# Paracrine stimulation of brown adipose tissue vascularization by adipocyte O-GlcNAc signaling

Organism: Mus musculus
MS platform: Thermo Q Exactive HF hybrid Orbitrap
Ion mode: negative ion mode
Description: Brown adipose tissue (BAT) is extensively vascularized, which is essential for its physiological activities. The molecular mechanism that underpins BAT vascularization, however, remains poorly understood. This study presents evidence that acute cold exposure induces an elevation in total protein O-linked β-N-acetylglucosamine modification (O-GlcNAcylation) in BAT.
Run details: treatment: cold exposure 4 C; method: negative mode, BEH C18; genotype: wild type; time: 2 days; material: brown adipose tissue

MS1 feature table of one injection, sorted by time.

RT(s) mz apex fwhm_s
7 89.0244 4.6e5 3
16 89.0244 5.0e5 8
28 89.0244 4.9e5 5
29 89.0244 4.7e5 3
33 89.0244 8.4e5 4
34 219.0116 4.6e5 2
34 338.9887 2.9e6 4
34 368.9992 7.9e5 3
34 579.0271 5.4e5 3
35 191.0197 5.5e7 5
35 115.0037 9.7e6 2
35 96.9601 7.8e6 2
35 275.0212 7.4e6 2
35 333.0270 2.1e6 2
35 274.0249 1.7e6 2
35 275.0173 9.3e5 3
35 194.9273 8.2e5 2
35 71.0138 7.3e5 5
35 332.0306 4.5e5 2
35 96.9696 1.3e7 2
35 132.0302 2.1e6 2
35 356.9898 1.6e6 3
35 195.9920 3.6e5 3
36 96.9603 9.5e6 3
36 134.0176 3.5e6 4
36 188.0565 1.2e6 2
36 366.0263 1.2e6 4
36 336.0158 8.3e5 3
36 393.0438 4.3e5 2
36 98.9559 3.6e5 3
36 629.1361 3.6e5 3
36 96.9696 6.3e7 2
36 259.0221 3.4e7 3
36 78.9590 1.2e7 2
36 115.0037 1.0e7 3
36 356.9993 7.9e6 3
36 289.0327 3.0e6 3
36 128.0354 2.0e6 2
36 519.0512 1.2e6 3
36 135.0185 6.9e5 4
36 387.0920 5.2e5 3
36 387.0096 4.5e5 3
37 194.9464 2.1e7 2
37 176.9360 2.1e7 2
37 132.0303 1.5e7 3
37 611.1461 6.1e6 3
37 173.0092 5.3e6 3
37 229.0117 5.0e6 3
37 129.0194 3.8e6 4
37 273.0378 2.8e6 3
37 102.0560 1.9e6 3
37 289.1150 1.7e6 3
37 85.0295 1.3e6 4
37 292.9232 1.2e6 2
37 305.0685 1.2e6 3
37 158.9254 1.2e6 2
37 326.9886 8.8e5 2
37 171.0065 7.6e5 3
37 241.0117 5.9e5 3
37 160.0616 5.8e5 3
37 224.0232 5.6e5 3
37 244.0225 5.3e5 3
37 333.0591 4.4e5 3
37 565.0476 4.0e5 3
37 133.0143 7.8e7 4
37 96.9696 6.8e7 2
37 146.0459 2.0e7 2
37 78.9590 1.2e7 2
37 89.0244 8.0e6 2
37 111.0088 4.5e6 5
37 147.0300 4.3e6 3
37 188.0565 3.8e6 2
37 165.0405 2.3e6 3
37 125.0107 2.1e6 2
37 134.9434 1.9e6 3
37 324.0935 1.9e6 2
37 168.0432 1.5e6 3
37 606.0738 1.2e6 2
37 135.0299 1.1e6 3
37 205.0353 1.1e6 7
37 296.0079 9.2e5 2
37 300.0487 8.9e5 3
37 387.1171 8.3e5 3
37 196.0285 7.9e5 3
37 280.0354 7.4e5 2
37 425.0803 7.0e5 3
37 122.9759 7.0e5 3
37 110.9853 6.5e5 3
37 445.0528 6.2e5 3
37 218.0352 5.6e5 2
37 211.0012 5.6e5 3
37 140.0119 5.3e5 3
37 117.0194 4.7e5 4
38 221.9841 7.3e6 2
38 384.0368 3.2e6 2
38 346.9987 1.6e6 2
38 245.0429 1.6e6 3
38 79.9573 1.1e6 2
38 307.0731 6.7e5 3
38 161.0456 5.9e5 5
